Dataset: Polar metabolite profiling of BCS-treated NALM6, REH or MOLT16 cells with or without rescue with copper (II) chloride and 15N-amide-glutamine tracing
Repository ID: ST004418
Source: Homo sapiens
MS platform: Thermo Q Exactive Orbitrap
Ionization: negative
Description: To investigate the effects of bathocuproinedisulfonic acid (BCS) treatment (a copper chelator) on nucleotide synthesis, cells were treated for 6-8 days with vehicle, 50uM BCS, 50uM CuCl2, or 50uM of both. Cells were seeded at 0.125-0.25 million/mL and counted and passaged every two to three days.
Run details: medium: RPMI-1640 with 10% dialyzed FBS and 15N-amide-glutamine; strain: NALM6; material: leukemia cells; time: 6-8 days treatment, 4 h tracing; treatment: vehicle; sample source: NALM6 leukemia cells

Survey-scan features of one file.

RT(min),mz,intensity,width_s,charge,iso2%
8.61,189.005,2.9e5,6,-,-
8.61,72.993,2.5e5,6,-,-
8.61,445.044,2.4e5,6,-,-
8.61,172.027,2.3e5,9,-,-
8.61,335.027,2.0e5,4,-,-
8.61,277.944,1.7e5,4,-,-
8.61,389.053,1.7e5,4,-,-
8.61,244.024,1.7e5,4,-,-
8.61,347.032,1.5e5,4,-,-
8.61,303.035,1.4e5,4,-,-
8.61,332.032,1.3e5,4,-,-
8.64,140.985,9.4e5,12,-,-
8.64,200.021,5.0e5,22,-,-
8.64,72.943,1.6e5,6,-,-
8.66,379.033,1.9e6,3,1,-
8.66,344.031,1.5e6,3,-,-
8.66,365.053,1.5e6,3,-,-
8.66,197.809,1.3e6,27,-,-
8.66,127.005,1.2e6,12,-,-
8.66,195.812,1.1e6,22,-,-
8.66,409.043,1.1e6,3,-,-
8.66,145.029,7.2e5,9,-,-
8.66,222.993,7.1e5,3,-,-
8.66,183.008,7.0e5,15,-,-
8.66,378.037,5.4e5,4,-,-
8.66,231.052,5.2e5,3,-,-
8.66,160.843,5.1e5,10,-,-
8.66,361.023,4.9e5,7,-,-
8.66,405.029,4.4e5,6,-,-
8.66,406.044,4.2e5,3,-,-
8.66,371.047,4.1e5,11,1,-
8.66,228.010,4.1e5,6,-,-
8.66,196.987,3.9e5,7,-,-
8.66,124.990,3.8e5,7,-,-
8.66,378.049,3.7e5,3,-,-
8.66,301.038,3.6e5,7,-,-
8.66,244.047,3.6e5,3,-,-
8.66,352.053,3.4e5,3,-,-
8.66,134.047,3.2e5,9,-,-
8.66,408.047,2.8e5,4,-,-
8.66,297.023,2.7e5,7,-,-
8.66,401.057,2.6e5,7,-,-
8.66,305.032,2.5e5,4,-,-
8.66,360.026,2.4e5,4,-,-
8.66,459.059,2.4e5,4,-,-
8.66,344.042,2.3e5,9,-,-
8.66,358.040,2.2e5,12,-,-
8.66,419.065,2.1e5,4,-,-
8.66,435.059,2.0e5,4,-,-
8.66,290.088,2.0e5,4,-,-
8.66,407.064,2.0e5,4,-,-
8.66,280.057,2.0e5,9,-,-
8.66,423.059,1.9e5,4,-,-
8.66,237.062,1.7e5,4,-,-
8.66,324.066,1.7e5,4,-,-
8.66,398.058,1.6e5,7,-,-
8.66,461.075,1.6e5,4,-,-
8.66,299.039,1.6e5,4,-,-
8.66,403.032,1.6e5,4,-,-
8.66,269.880,1.6e5,12,-,-
8.66,279.036,1.5e5,6,-,-
8.66,226.019,1.5e5,32,-,-
8.66,297.007,1.4e5,9,-,-
8.66,238.979,1.4e5,4,-,-
8.66,515.090,1.4e5,6,-,-
8.66,332.992,1.3e5,4,-,-
8.69,215.033,5.8e5,19,-,-
8.69,152.997,3.4e5,25,-,-
8.69,122.026,2.2e5,38,-,-
8.69,185.005,2.1e5,9,-,-
8.69,308.099,2.0e5,11,-,-
8.69,281.028,1.2e5,4,-,-
8.71,71.014,2.1e6,4,-,-
8.71,123.010,1.7e5,28,-,-
8.73,307.048,1.7e6,3,-,-
8.73,586.994,1.5e6,6,1,-
8.73,362.994,1.5e6,4,1,-
8.73,426.938,1.1e6,4,1,8
8.73,275.014,9.8e5,3,1,-
8.73,381.049,9.2e5,4,-,-
8.73,351.038,9.1e5,3,-,-
8.73,276.988,8.2e5,4,-,-
8.73,229.987,7.4e5,4,-,-
8.73,350.976,6.7e5,3,-,-
8.73,380.065,6.6e5,6,1,-
8.73,260.993,6.3e5,3,-,-
8.73,540.988,5.6e5,4,-,-
8.73,380.987,5.2e5,6,-,-
8.73,416.948,3.4e5,6,-,-
8.73,395.174,3.4e5,6,-,-
8.73,275.980,3.2e5,6,-,-
8.73,408.060,2.8e5,6,-,-
8.73,362.054,2.6e5,6,-,-
8.73,380.053,2.6e5,6,-,-
8.73,366.987,2.3e5,6,-,-
8.73,379.069,2.1e5,4,-,-
8.73,398.957,1.7e5,6,-,-
8.73,350.055,1.2e5,6,-,-
8.74,145.035,2.8e5,6,-,-
8.74,325.042,2.3e5,14,-,-
8.74,244.024,1.6e5,12,-,-
8.76,423.090,1.5e5,10,1,-
8.78,293.076,1.6e5,9,-,-
8.78,118.053,1.0e6,13,-,-
8.78,172.027,1.5e5,7,-,-
8.81,130.053,2.4e6,13,1,-
8.81,242.081,2.1e6,10,1,-
8.81,365.054,2.1e6,19,1,3
8.81,292.073,1.8e6,10,-,-
8.81,201.053,1.6e6,12,-,-
8.81,231.063,1.4e6,10,1,15
8.81,71.014,7.8e5,6,-,-
8.81,294.070,6.8e5,9,-,-
8.81,139.986,6.0e5,19,-,-
8.81,353.054,5.7e5,16,-,-
8.81,364.058,5.4e5,15,-,-
8.81,402.118,4.5e5,12,1,-
8.81,439.149,4.4e5,10,1,-
8.81,319.048,4.3e5,16,-,-
8.81,145.062,3.5e5,18,-,-
8.81,234.063,3.4e5,12,-,-
8.81,141.032,2.9e5,13,-,-
8.81,123.063,2.8e5,13,-,-
8.81,333.045,2.5e5,11,-,-
8.81,211.002,2.4e5,13,-,-
8.81,391.089,2.0e5,7,-,-
8.81,137.037,1.6e5,24,-,-
8.83,257.982,2.2e6,3,1,24
8.83,318.097,1.7e6,10,-,-
8.83,195.052,1.6e6,12,-,-
8.83,337.059,1.6e6,4,-,-
8.83,364.991,1.6e6,3,-,-
8.83,256.096,1.3e6,8,1,-
8.83,362.042,1.0e6,4,-,-
8.83,306.052,9.5e5,4,-,-
8.83,197.023,9.0e5,10,-,-
8.83,309.064,9.0e5,16,1,-
8.83,381.049,7.2e5,4,-,-
8.83,422.144,6.9e5,9,1,6
8.83,362.994,6.8e5,3,1,-
8.83,426.938,6.2e5,3,1,-
8.83,165.048,5.7e5,10,-,-
8.83,380.065,5.6e5,4,-,-
8.83,275.014,5.5e5,3,1,-
8.83,279.053,5.4e5,4,-,-
8.83,351.038,5.1e5,4,-,-
8.83,276.988,4.2e5,4,-,-
8.83,125.026,4.1e5,10,-,-
8.83,586.994,3.7e5,4,-,-
8.83,336.063,3.6e5,9,-,-
8.83,305.052,3.4e5,10,-,-
8.83,308.068,3.4e5,6,-,-
8.83,223.000,3.2e5,10,-,-
8.83,416.947,3.0e5,4,-,-
8.83,260.993,3.0e5,3,-,-
8.83,138.988,2.9e5,10,-,-
8.83,362.055,2.7e5,4,-,-
8.83,165.032,2.6e5,9,-,-
8.83,369.085,2.5e5,9,-,-
8.83,155.037,2.5e5,9,-,-
8.83,448.123,2.4e5,16,1,-
8.83,116.037,2.2e5,22,-,-
8.83,215.057,2.1e5,10,-,-
8.83,162.042,2.1e5,24,-,-
8.83,378.049,2.1e5,4,-,-
8.83,380.052,2.0e5,4,-,-
8.83,409.100,2.0e5,23,-,-
8.83,323.044,2.0e5,4,-,-
8.83,291.054,2.0e5,4,-,-
8.83,277.038,1.9e5,6,-,-
8.83,226.050,1.8e5,10,-,-
8.83,178.993,1.7e5,21,-,-
8.83,418.113,1.7e5,3,-,-
8.83,139.025,1.6e5,19,-,-
8.83,263.060,1.6e5,3,-,-
8.83,165.053,1.6e5,12,-,-
8.83,143.037,1.6e5,21,-,-
8.83,278.058,1.6e5,4,-,-
8.83,408.060,1.5e5,4,-,-
8.83,229.987,1.4e5,6,-,-
8.83,129.057,1.4e5,9,-,-
8.83,157.053,1.3e5,6,-,-
8.83,350.042,1.3e5,4,-,-
8.83,375.087,1.2e5,9,1,-
8.83,183.014,1.2e5,21,-,-
8.85,312.066,1.6e5,11,-,-
8.85,331.556,1.2e5,10,-,-
8.86,88.041,1.2e6,7,-,-
8.86,153.021,1.6e5,22,-,-
8.86,167.006,1.2e5,13,-,-
8.88,129.094,1.8e5,19,-,-
8.91,311.063,1.7e6,11,-,-
8.91,212.076,1.1e6,32,-,-
8.91,75.009,8.6e5,10,-,-
8.91,291.073,7.1e5,31,-,-
8.91,353.071,4.5e5,9,1,-
8.91,357.068,4.4e5,12,-,-
8.91,664.119,4.3e5,9,1,-
8.91,371.020,4.1e5,15,-,-
8.91,383.065,3.5e5,15,1,-
8.91,115.042,2.5e5,25,-,-
8.91,179.021,2.3e5,18,-,-
8.91,319.100,2.2e5,9,-,-
8.91,193.036,2.1e5,13,-,-
8.91,141.021,2.0e5,24,-,-
8.91,287.041,2.0e5,15,-,-
8.91,331.089,1.9e5,9,-,-
8.91,284.042,1.7e5,12,-,-
8.91,269.015,1.7e5,15,-,-
8.91,159.031,1.7e5,12,-,-
8.91,114.021,1.7e5,19,-,-
8.91,171.140,1.5e5,18,-,-
8.91,345.068,1.4e5,11,-,-
8.91,280.029,1.4e5,4,-,-
8.91,96.009,1.4e5,21,-,-
8.91,162.014,1.4e5,15,-,-
8.91,93.035,1.3e5,21,-,-
8.93,80.965,9.4e5,15,-,-
8.93,153.032,2.2e5,29,-,-
8.93,92.048,2.2e5,13,-,-
8.93,122.993,1.6e5,22,-,-
8.93,143.073,1.3e5,16,-,-
8.96,377.054,1.2e5,13,-,-
8.98,335.044,9.0e5,3,-,-
8.98,156.014,3.6e5,25,-,-
9.01,151.005,4.6e5,18,-,-
9.01,334.077,3.7e5,31,-,-
9.01,439.091,3.6e5,10,1,-
9.01,247.047,2.8e5,16,1,-
9.01,335.063,2.7e5,12,-,-
9.01,563.949,1.8e5,17,1,15
9.01,321.081,1.6e5,16,-,-
9.01,382.081,1.4e5,13,1,-
9.01,402.014,1.3e5,6,-,-
9.03,465.070,1.2e5,12,-,-
9.03,168.014,9.9e5,15,-,-
9.03,169.016,9.6e5,13,1,-
9.03,168.045,6.6e5,12,-,-
9.03,145.010,5.8e5,7,-,-
9.03,218.031,4.3e5,6,-,-
9.03,255.993,3.4e5,6,-,-
9.03,128.001,2.8e5,9,-,-
9.03,145.024,2.3e5,10,-,-
9.03,106.997,2.1e5,12,-,-
9.03,214.998,2.0e5,7,-,-
9.03,84.009,1.3e5,16,-,-
9.03,212.003,1.3e5,12,-,-
9.03,228.010,1.2e5,7,-,-
9.06,337.042,1.8e6,4,-,-
9.06,383.047,7.5e5,7,1,-
9.06,76.970,3.8e5,27,-,-
9.06,95.980,3.0e5,24,-,-
9.06,228.001,2.5e5,7,-,-
9.06,144.032,2.3e5,13,-,-
9.06,401.058,1.7e5,7,-,-
9.06,238.979,1.5e5,4,-,-
9.06,379.033,1.5e5,12,-,-
9.07,346.056,4.0e5,12,-,-
9.07,348.050,3.7e5,12,-,-
9.07,698.080,1.7e5,10,1,-
9.07,383.986,1.4e5,13,-,-
9.08,143.109,2.9e5,29,-,-
9.08,140.037,1.2e5,21,-,-
9.10,126.021,2.5e5,22,-,-
9.10,114.058,1.6e5,19,-,-
9.13,662.103,2.3e6,7,1,20
9.13,349.059,1.4e6,3,1,-
9.13,374.042,1.3e6,4,-,-
9.13,540.055,1.2e6,6,1,14
9.13,245.031,9.3e5,12,1,-
9.13,435.079,8.4e5,13,1,-
9.13,391.033,7.4e5,6,-,-
9.13,272.089,5.8e5,13,1,-
9.13,136.042,5.6e5,28,-,-
9.13,393.049,4.8e5,4,-,-
9.13,363.038,4.5e5,4,1,-
9.13,456.087,3.8e5,4,-,-
9.13,91.022,3.7e5,19,-,-
9.13,348.063,3.5e5,3,-,-
9.13,283.265,3.4e5,7,1,-
9.13,389.034,3.2e5,4,-,-
9.13,81.046,3.0e5,25,-,-
9.13,165.021,3.0e5,32,-,-
9.13,449.075,3.0e5,4,1,-
9.13,347.043,3.0e5,4,-,-
9.13,193.025,2.9e5,10,-,-
9.13,409.044,2.8e5,4,-,-
9.13,317.033,2.8e5,4,-,-
9.13,408.060,2.6e5,7,1,-
9.13,390.049,2.6e5,4,1,-
9.13,217.036,2.5e5,7,-,-
9.13,142.016,2.2e5,24,-,-
9.13,131.000,2.1e5,12,-,-
9.13,278.999,2.0e5,4,-,-
9.13,361.023,1.8e5,4,-,-
9.13,390.037,1.7e5,7,-,-
9.13,338.017,1.5e5,6,-,-
9.13,316.035,1.4e5,6,-,-
9.13,461.075,1.4e5,4,-,-
9.13,280.068,1.4e5,7,-,-
9.13,232.984,1.3e5,4,-,-
9.13,148.065,1.3e5,6,-,-
9.13,333.028,1.3e5,10,-,-
9.15,387.038,1.7e5,10,1,-
9.15,145.063,7.0e5,9,-,-
9.15,121.031,5.3e5,27,-,-
9.15,157.125,4.0e5,27,-,-
9.15,74.025,3.6e5,27,-,-
9.15,121.042,3.2e5,7,-,-
9.15,83.025,2.8e5,43,-,-
9.15,155.994,2.1e5,24,-,-
9.15,91.030,1.9e5,21,-,-
9.15,360.094,1.2e5,6,-,-
9.18,100.041,4.3e5,28,-,-
9.20,128.050,1.6e6,10,-,-
9.20,838.135,1.1e6,7,-,-
9.20,126.005,9.7e5,7,-,-
9.20,322.022,9.6e5,3,-,-
9.20,376.041,7.6e5,4,-,-
9.20,201.022,6.1e5,7,-,-
9.20,73.029,5.9e5,10,-,-
9.20,125.012,5.9e5,7,-,-
9.20,271.004,5.6e5,6,-,-
9.20,365.037,5.5e5,4,-,-
9.20,379.052,5.0e5,7,-,-
9.20,341.073,5.0e5,4,-,-
9.20,217.047,4.9e5,7,-,-
9.20,303.466,4.6e5,4,-,-
9.20,350.049,4.3e5,4,-,-
9.20,382.063,4.3e5,4,-,-
9.20,233.031,3.9e5,4,-,-
9.20,383.047,3.5e5,4,-,-
9.20,249.023,3.2e5,6,-,-
9.20,321.047,3.1e5,8,-,-
9.20,231.063,2.9e5,4,-,-
9.20,366.068,2.9e5,4,-,-
9.23,86.001,1.4e6,9,-,-
9.23,131.036,8.1e5,15,-,-
9.23,255.234,6.3e5,4,-,-
9.23,157.015,6.0e5,6,-,-
9.23,332.076,5.1e5,14,-,-
9.23,363.057,3.7e5,4,-,-
9.23,333.068,2.4e5,4,-,-
9.25,351.073,1.6e6,4,-,-
9.25,351.043,1.3e6,4,-,-
9.25,213.982,7.7e5,19,-,-
9.25,350.975,3.1e5,4,-,-
9.28,351.080,5.8e5,4,-,-
9.32,211.003,1.9e6,16,-,-
9.32,130.016,1.2e6,12,-,-
9.32,339.057,6.0e5,7,-,-
9.32,350.049,5.8e5,4,-,-
9.35,105.020,2.3e6,13,-,-
9.35,131.048,1.7e6,10,-,-
9.35,85.030,1.7e6,18,-,-
9.35,209.031,1.6e6,7,-,-
9.35,80.965,1.5e6,25,-,-
9.35,83.014,1.2e6,19,-,-
9.35,157.016,1.1e6,15,-,-
9.35,100.041,6.1e5,6,-,-
9.35,88.012,5.7e5,13,-,-
9.35,110.026,5.3e5,10,-,-
9.35,72.993,4.2e5,7,-,-
9.35,337.041,2.8e5,4,-,-
9.35,265.020,2.8e5,7,-,-
9.35,382.063,2.5e5,4,-,-
9.35,447.061,2.5e5,4,-,-
9.37,607.939,2.5e6,4,1,-
9.37,234.992,2.4e6,4,-,-
9.37,261.073,1.7e6,5,1,-
9.37,437.020,1.6e6,4,-,-
9.37,393.048,1.5e6,4,1,-
9.37,229.977,1.5e6,4,-,-
9.37,277.057,1.4e6,4,-,-
9.37,409.099,1.0e6,4,-,-
9.37,88.988,9.2e5,16,-,-
9.37,435.079,9.1e5,4,-,-
9.37,391.033,8.9e5,4,-,-
9.37,570.998,8.4e5,4,1,-
9.37,161.010,8.2e5,10,-,-
9.37,549.060,7.2e5,4,-,-
9.37,392.065,6.8e5,6,-,-
9.37,369.057,6.2e5,4,-,-
9.37,392.052,5.8e5,4,-,-
9.37,353.994,5.5e5,4,-,-
9.37,365.036,5.5e5,6,-,-
9.37,543.061,5.5e5,4,1,-
9.37,389.014,5.3e5,22,-,-
9.37,374.054,4.6e5,6,-,-
9.37,303.466,4.5e5,4,-,-
9.37,390.049,4.5e5,4,-,-
9.37,390.036,4.4e5,4,-,-
9.37,436.025,4.3e5,4,-,-
9.37,535.076,3.9e5,6,-,-
9.37,426.938,3.8e5,4,-,-
9.37,489.070,3.7e5,4,-,-
9.37,330.979,3.3e5,4,-,-
9.37,507.082,3.2e5,4,-,-
9.37,419.010,2.9e5,4,-,-
9.40,75.009,9.7e5,28,-,-
